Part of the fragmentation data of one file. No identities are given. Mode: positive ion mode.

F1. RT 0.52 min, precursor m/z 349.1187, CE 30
big peaks (over 30%): 239.1061; 277.0530; 295.0636
mid-size peaks (5 to 30%): 131.1181; 230.0699
small peaks (up to 5%): 240.1095; 296.0674

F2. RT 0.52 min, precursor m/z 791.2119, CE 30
big peaks (over 30%): 315.0173
mid-size peaks (5 to 30%): 277.0616; 553.1157

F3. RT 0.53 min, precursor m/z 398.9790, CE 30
big peaks (over 30%): 315.0173

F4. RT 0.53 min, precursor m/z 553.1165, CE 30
big peaks (over 30%): 315.0173
small peaks (up to 5%): 277.0616; 553.1089

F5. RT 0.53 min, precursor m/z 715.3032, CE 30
big peaks (over 30%): 239.1057
mid-size peaks (5 to 30%): 477.2043
small peaks (up to 5%): 131.1179

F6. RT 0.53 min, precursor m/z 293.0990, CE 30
big peaks (over 30%): 202.0599
mid-size peaks (5 to 30%): 156.0362; 193.0547
small peaks (up to 5%): 129.0310; 141.0308; 147.0309; 171.0414

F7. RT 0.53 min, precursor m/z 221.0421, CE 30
big peaks (over 30%): 98.9756; 104.1075; 221.0423
mid-size peaks (5 to 30%): 51.0523; 52.9254; 90.9492; 116.9860; 120.9620; 154.1530; 161.0119; 169.0095

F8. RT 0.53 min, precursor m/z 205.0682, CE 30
big peaks (over 30%): 205.0680
small peaks (up to 5%): 51.2662

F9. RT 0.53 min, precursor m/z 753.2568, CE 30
big peaks (over 30%): 277.0617
mid-size peaks (5 to 30%): 515.1569
small peaks (up to 5%): 295.0634

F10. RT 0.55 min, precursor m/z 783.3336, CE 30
big peaks (over 30%): 156.0420
mid-size peaks (5 to 30%): 273.1208; 432.0962; 549.1756

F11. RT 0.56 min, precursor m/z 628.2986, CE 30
big peaks (over 30%): 156.0420; 273.1207

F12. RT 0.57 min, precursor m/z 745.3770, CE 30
big peaks (over 30%): 156.0420; 273.1208
mid-size peaks (5 to 30%): 390.1996

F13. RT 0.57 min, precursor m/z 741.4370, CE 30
big peaks (over 30%): 156.0420; 273.1208
mid-size peaks (5 to 30%): 390.1997; 507.2784

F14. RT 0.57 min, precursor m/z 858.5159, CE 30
big peaks (over 30%): 156.0420; 273.1207
mid-size peaks (5 to 30%): 390.1996; 507.2787

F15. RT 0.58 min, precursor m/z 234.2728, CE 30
big peaks (over 30%): 118.0865

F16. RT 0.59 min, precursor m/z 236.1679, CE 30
big peaks (over 30%): 118.0864; 119.0897

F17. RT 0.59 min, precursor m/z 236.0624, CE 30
big peaks (over 30%): 118.0865; 119.0898

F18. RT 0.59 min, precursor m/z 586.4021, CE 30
big peaks (over 30%): 118.0864; 235.1650
mid-size peaks (5 to 30%): 352.2438

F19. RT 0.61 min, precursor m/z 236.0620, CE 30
big peaks (over 30%): 118.0864; 119.0896

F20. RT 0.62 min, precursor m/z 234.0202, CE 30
big peaks (over 30%): 234.0194
mid-size peaks (5 to 30%): 118.0865
small peaks (up to 5%): 50.0688; 84.9245; 85.9517; 126.1067

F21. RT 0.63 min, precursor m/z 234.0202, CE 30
big peaks (over 30%): 234.0197
mid-size peaks (5 to 30%): 118.0865
small peaks (up to 5%): 54.0325; 72.0891; 93.1149; 112.8911; 137.0594; 154.9706; 214.7647; 221.0145; 225.1010

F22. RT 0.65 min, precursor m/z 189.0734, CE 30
big peaks (over 30%): 189.0734
small peaks (up to 5%): 55.0585; 90.0177; 101.8819; 111.8565; 121.9728; 167.0559

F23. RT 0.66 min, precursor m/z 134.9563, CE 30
big peaks (over 30%): 72.9378; 79.0219
mid-size peaks (5 to 30%): 53.0076; 55.9351; 56.9429; 56.9655; 57.9355; 61.0113; 62.0191; 68.9608; 71.9299; 75.8736; 76.8949; 88.9152; 89.9402; 90.9483; 93.9021; 97.0079; 102.9149; 108.9587; 113.8883; 122.9410; 134.9562

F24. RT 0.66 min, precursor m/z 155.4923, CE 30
big peaks (over 30%): 61.0114; 62.0192; 62.9907; 78.0141; 79.0220; 124.9919; 153.9596
mid-size peaks (5 to 30%): 105.9775; 117.8625; 122.8840

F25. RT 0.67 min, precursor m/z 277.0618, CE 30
big peaks (over 30%): 277.0624
small peaks (up to 5%): 60.9070; 160.0452; 174.0212; 199.2117; 205.0037; 218.0114; 221.1668

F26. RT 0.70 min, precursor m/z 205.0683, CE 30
big peaks (over 30%): 205.0683
small peaks (up to 5%): 68.9681; 127.8795; 185.0001

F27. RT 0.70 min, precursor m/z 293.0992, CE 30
big peaks (over 30%): 202.0597
mid-size peaks (5 to 30%): 156.0361; 193.0545
small peaks (up to 5%): 129.0310; 147.0308; 171.0413

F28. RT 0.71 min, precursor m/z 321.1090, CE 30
big peaks (over 30%): 230.0697
mid-size peaks (5 to 30%): 239.0750; 239.1058; 277.0531; 295.0636
small peaks (up to 5%): 69.0342; 98.9759; 129.0548; 221.0645; 321.1089

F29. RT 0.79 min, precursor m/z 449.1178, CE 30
big peaks (over 30%): 239.0437; 403.1120
mid-size peaks (5 to 30%): 98.9756; 179.0224; 221.0328; 257.0545; 267.0384
small peaks (up to 5%): 102.9182; 103.9230; 116.9860; 135.9853; 161.0118; 173.0119; 177.0070; 182.1488; 197.0336; 281.9385; 326.3771; 332.8462; 360.2712; 373.6736; 413.0963; 416.3455

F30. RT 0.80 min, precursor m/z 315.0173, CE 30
big peaks (over 30%): 315.0175
small peaks (up to 5%): 63.5533; 70.8147; 105.6478; 107.7636; 143.5331; 151.3606; 170.6356; 197.5963; 303.4943; 310.3457

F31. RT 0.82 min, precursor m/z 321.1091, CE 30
big peaks (over 30%): 230.0697
mid-size peaks (5 to 30%): 239.0750; 239.1058; 277.0531; 295.0635
small peaks (up to 5%): 69.0342; 98.9759; 129.0547; 239.0450; 321.1092

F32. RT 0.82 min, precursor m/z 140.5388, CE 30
big peaks (over 30%): 74.0970
mid-size peaks (5 to 30%): 114.0891; 116.9720
small peaks (up to 5%): 57.0341; 57.9354; 69.0342; 74.9381; 75.1003; 80.9953; 115.9640; 133.9746

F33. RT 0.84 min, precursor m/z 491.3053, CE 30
big peaks (over 30%): 140.0683; 257.1472
mid-size peaks (5 to 30%): 296.0241
small peaks (up to 5%): 140.9697; 197.0054; 335.7000; 353.7505; 390.7836; 402.3020; 461.1967

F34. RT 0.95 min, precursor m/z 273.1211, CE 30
big peaks (over 30%): 156.0421

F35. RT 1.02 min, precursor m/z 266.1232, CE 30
big peaks (over 30%): 142.9819; 156.9976; 197.0289; 199.0447; 241.0914; 243.1069
mid-size peaks (5 to 30%): 61.0114; 111.0318; 116.9665; 144.9978; 147.1363; 159.0133; 183.0136; 185.0288; 205.9647; 266.1236
small peaks (up to 5%): 82.0680; 98.9564; 110.0674; 131.0141; 201.9649; 226.1120

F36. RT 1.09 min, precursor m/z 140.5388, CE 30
big peaks (over 30%): 74.0971
mid-size peaks (5 to 30%): 114.0892; 115.9644; 116.9721
small peaks (up to 5%): 69.0340; 74.9381; 75.1003; 82.0633; 96.0789; 133.9747

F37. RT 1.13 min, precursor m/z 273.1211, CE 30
big peaks (over 30%): 156.0421

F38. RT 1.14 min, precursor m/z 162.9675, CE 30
big peaks (over 30%): 84.9603
mid-size peaks (5 to 30%): 102.9708; 120.9811; 121.0651
small peaks (up to 5%): 133.9649

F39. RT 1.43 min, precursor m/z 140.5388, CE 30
big peaks (over 30%): 74.0971
mid-size peaks (5 to 30%): 114.0892; 116.9721
small peaks (up to 5%): 69.0341; 75.1004; 96.0788; 115.9644; 133.9748

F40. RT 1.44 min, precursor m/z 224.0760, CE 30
big peaks (over 30%): 62.0192; 156.9977
mid-size peaks (5 to 30%): 55.9351; 61.0114; 71.9300; 72.9378; 90.9483; 105.9174; 116.9664; 139.9823; 179.9538; 196.9567; 197.0290; 199.0445; 200.9726; 201.0601
small peaks (up to 5%): 89.9404; 108.9586; 118.9251; 134.9197; 136.9357; 142.9820; 150.9510; 152.9304; 154.9471; 155.9748; 172.9576; 177.9565

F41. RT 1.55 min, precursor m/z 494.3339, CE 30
big peaks (over 30%): 377.2547
small peaks (up to 5%): 267.2573; 377.2267

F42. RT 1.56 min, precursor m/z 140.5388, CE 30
big peaks (over 30%): 74.0971
mid-size peaks (5 to 30%): 114.0892; 115.9643; 116.9722
small peaks (up to 5%): 69.0341; 74.9382; 75.1004; 133.9745

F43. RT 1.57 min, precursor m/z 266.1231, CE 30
big peaks (over 30%): 156.9974; 197.0287; 199.0442; 241.0909; 243.1069
mid-size peaks (5 to 30%): 68.9671; 79.0952; 91.9515; 111.0607; 116.9662; 142.9817; 142.9878; 159.0130; 183.0130; 185.0286; 201.0597; 266.1227

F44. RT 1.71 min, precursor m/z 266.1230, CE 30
big peaks (over 30%): 156.9974; 197.0285; 199.0444; 241.0910; 243.1068
mid-size peaks (5 to 30%): 98.9762; 116.9663; 142.9816; 183.0134; 185.0288; 201.0602; 239.0435; 266.1224
small peaks (up to 5%): 69.9727; 116.9861; 127.9091; 167.0640

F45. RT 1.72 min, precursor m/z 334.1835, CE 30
big peaks (over 30%): 140.0682
mid-size peaks (5 to 30%): 74.0971; 217.1047

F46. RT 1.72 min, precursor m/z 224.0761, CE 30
big peaks (over 30%): 116.9663; 139.9821; 156.9976; 197.0290; 199.0445
mid-size peaks (5 to 30%): 68.9638; 83.0035; 113.1453; 128.9783; 142.9817; 155.9745; 177.9562; 183.0130; 188.1738; 200.9723; 201.0598

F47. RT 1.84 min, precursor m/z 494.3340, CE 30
big peaks (over 30%): 377.2544
small peaks (up to 5%): 58.9503; 122.9194; 126.9426; 165.7963; 395.2755

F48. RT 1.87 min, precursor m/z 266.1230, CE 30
big peaks (over 30%): 156.9975; 197.0285; 199.0442; 241.0909; 243.1066
mid-size peaks (5 to 30%): 53.0735; 80.9455; 116.9665; 125.0953; 142.9818; 159.0130; 183.0126; 185.0286; 239.0421; 255.8796; 266.1228
small peaks (up to 5%): 69.0091

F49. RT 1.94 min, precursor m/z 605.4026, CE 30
big peaks (over 30%): 488.3229

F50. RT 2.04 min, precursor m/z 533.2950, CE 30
big peaks (over 30%): 140.0682; 416.2152
mid-size peaks (5 to 30%): 246.1088; 331.1624
small peaks (up to 5%): 67.9594; 74.0971; 146.0046; 209.2005; 229.8409; 234.7755; 279.6907; 359.7698; 365.3984; 378.8507

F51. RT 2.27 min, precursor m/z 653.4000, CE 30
big peaks (over 30%): 653.3996
small peaks (up to 5%): 68.9883; 69.9431; 171.9340; 222.7926; 294.1025; 413.4658; 532.4509; 568.3455
